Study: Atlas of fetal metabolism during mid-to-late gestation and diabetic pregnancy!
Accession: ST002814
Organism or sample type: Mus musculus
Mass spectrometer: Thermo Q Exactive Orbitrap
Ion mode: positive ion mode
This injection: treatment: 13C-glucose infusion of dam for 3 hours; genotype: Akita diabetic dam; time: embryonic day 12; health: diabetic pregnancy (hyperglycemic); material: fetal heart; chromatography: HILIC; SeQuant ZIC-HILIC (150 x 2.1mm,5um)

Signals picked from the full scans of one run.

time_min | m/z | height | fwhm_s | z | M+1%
0.23 | 448.1449 | 7.1e3 | 64 | - | -
0.23 | 118.0724 | 6.0e3 | 64 | - | -
0.23 | 596.2888 | 4.6e3 | 27 | - | -
0.29 | 452.3929 | 5.0e3 | 37 | - | -
0.29 | 274.2731 | 4.7e3 | 61 | - | -
0.35 | 230.1170 | 5.3e3 | 54 | - | -
0.35 | 204.0861 | 4.4e3 | 34 | - | -
0.46 | 278.0832 | 4.7e3 | 54 | - | -
0.51 | 212.0515 | 2.1e4 | 44 | - | -
0.51 | 212.1203 | 6.2e3 | 20 | - | -
0.51 | 223.1686 | 4.3e3 | 27 | - | -
0.57 | 268.1535 | 4.7e3 | 54 | - | -
0.57 | 179.1062 | 4.6e3 | 34 | - | -
0.68 | 212.0146 | 3.2e4 | 34 | - | -
0.68 | 171.1200 | 9.4e3 | 47 | - | -
0.68 | 104.0428 | 5.3e3 | 37 | - | -
0.74 | 309.1798 | 5.8e3 | 64 | - | -
0.74 | 402.0402 | 5.6e3 | 64 | - | -
0.74 | 129.0908 | 4.9e3 | 61 | - | -
0.74 | 148.0342 | 3.9e3 | 37 | - | -
0.80 | 196.0163 | 6.4e3 | 57 | - | -
0.80 | 136.1118 | 5.5e3 | 37 | - | -
0.80 | 331.1724 | 4.8e3 | 31 | - | -
0.80 | 135.1166 | 4.4e3 | 27 | - | -
0.80 | 117.1387 | 4.2e3 | 31 | - | -
0.85 | 149.0595 | 5.0e3 | 37 | - | -
0.85 | 190.1163 | 4.9e3 | 47 | - | -
0.91 | 171.1851 | 9.8e3 | 54 | - | -
0.91 | 404.2053 | 8.1e3 | 37 | - | -
0.91 | 299.1593 | 5.5e3 | 51 | - | -
0.91 | 249.1956 | 4.5e3 | 17 | - | -
0.96 | 212.1292 | 7.1e4 | 51 | 1 | 8
0.96 | 212.0746 | 1.9e4 | 27 | - | -
0.96 | 254.1492 | 4.8e3 | 47 | - | -
0.96 | 137.0247 | 4.3e3 | 24 | - | -
1.02 | 461.1379 | 1.7e4 | 71 | - | -
1.02 | 445.6646 | 4.9e3 | 20 | - | -
1.02 | 140.0703 | 4.7e3 | 24 | - | -
1.02 | 143.0699 | 4.3e3 | 34 | - | -
1.02 | 118.0819 | 4.1e3 | 24 | - | -
1.08 | 212.0905 | 1.5e5 | 44 | - | -
1.08 | 425.1773 | 5.1e3 | 44 | - | -
1.14 | 212.1379 | 2.2e4 | 17 | - | -
1.14 | 194.1536 | 5.3e3 | 37 | - | -
1.14 | 188.9573 | 4.3e3 | 24 | - | -
1.25 | 212.0615 | 7.7e4 | 74 | - | -
1.40 | 126.0790 | 2.6e5 | 12 | - | -
1.40 | 491.7946 | 2.3e5 | 12 | - | -
1.45 | 632.3930 | 2.6e5 | 11 | - | -
1.45 | 427.2633 | 2.5e5 | 17 | - | -
1.45 | 556.1725 | 1.9e5 | 11 | - | -
1.50 | 322.1927 | 2.6e5 | 19 | - | -
1.50 | 435.3934 | 2.4e5 | 11 | - | -
1.50 | 620.4350 | 2.4e5 | 16 | - | -
1.54 | 326.3045 | 2.7e5 | 14 | - | -
1.54 | 91.2859 | 2.6e5 | 19 | - | -
1.54 | 593.5952 | 2.6e5 | 14 | - | -
1.54 | 149.0229 | 2.4e5 | 25 | - | -
1.54 | 86.9512 | 2.1e5 | 11 | - | -
1.59 | 300.2160 | 2.7e5 | 22 | - | -
1.59 | 426.3049 | 2.6e5 | 14 | - | -
1.59 | 269.2467 | 2.5e5 | 16 | - | -
1.63 | 611.5339 | 2.6e5 | 16 | - | -
1.63 | 362.2890 | 2.4e5 | 14 | - | -
1.63 | 890.4984 | 2.4e5 | 14 | - | -
1.68 | 319.2734 | 2.6e5 | 17 | - | -
1.68 | 158.1536 | 2.4e5 | 16 | - | -
1.68 | 118.0651 | 2.4e5 | 33 | - | -
1.72 | 268.1902 | 2.2e5 | 14 | - | -
1.77 | 302.2681 | 2.6e5 | 22 | - | -
1.77 | 125.0960 | 2.0e5 | 25 | - | -
1.82 | 442.3513 | 2.6e5 | 19 | - | -
1.82 | 137.0957 | 2.5e5 | 22 | - | -
1.82 | 139.0750 | 1.9e5 | 23 | - | -
1.86 | 344.2784 | 2.7e5 | 14 | - | -
1.86 | 417.1534 | 2.3e5 | 11 | - | -
1.86 | 288.2381 | 2.3e5 | 14 | - | -
1.86 | 563.4116 | 2.2e5 | 14 | - | -
1.86 | 117.0910 | 2.1e5 | 17 | - | -
1.91 | 186.1120 | 2.6e5 | 20 | - | -
1.91 | 179.0631 | 2.5e5 | 11 | - | -
1.91 | 354.1667 | 2.0e5 | 17 | - | -
2.00 | 288.2163 | 2.6e5 | 8 | - | -
2.00 | 214.1430 | 1.8e5 | 29 | - | -
2.00 | 116.1069 | 1.8e5 | 14 | - | -
2.00 | 107.0856 | 1.2e5 | 24 | - | -
2.10 | 144.1016 | 2.2e5 | 37 | - | -
2.10 | 124.0868 | 1.9e5 | 15 | - | -
2.10 | 218.1555 | 1.7e5 | 24 | - | -
2.10 | 338.2656 | 1.5e5 | 26 | - | -
2.10 | 172.0964 | 1.3e5 | 58 | - | -
2.10 | 311.3046 | 1.1e5 | 27 | - | -
2.15 | 280.3110 | 2.6e5 | 26 | - | -
2.15 | 313.3203 | 2.0e5 | 41 | - | -
2.15 | 342.3104 | 1.8e5 | 37 | - | -
2.15 | 383.3257 | 1.7e5 | 27 | - | -
2.15 | 282.1547 | 1.6e5 | 21 | - | -
2.15 | 301.3115 | 1.5e5 | 18 | - | -
2.15 | 138.0911 | 1.5e5 | 12 | - | -
2.15 | 192.0849 | 1.4e5 | 40 | - | -
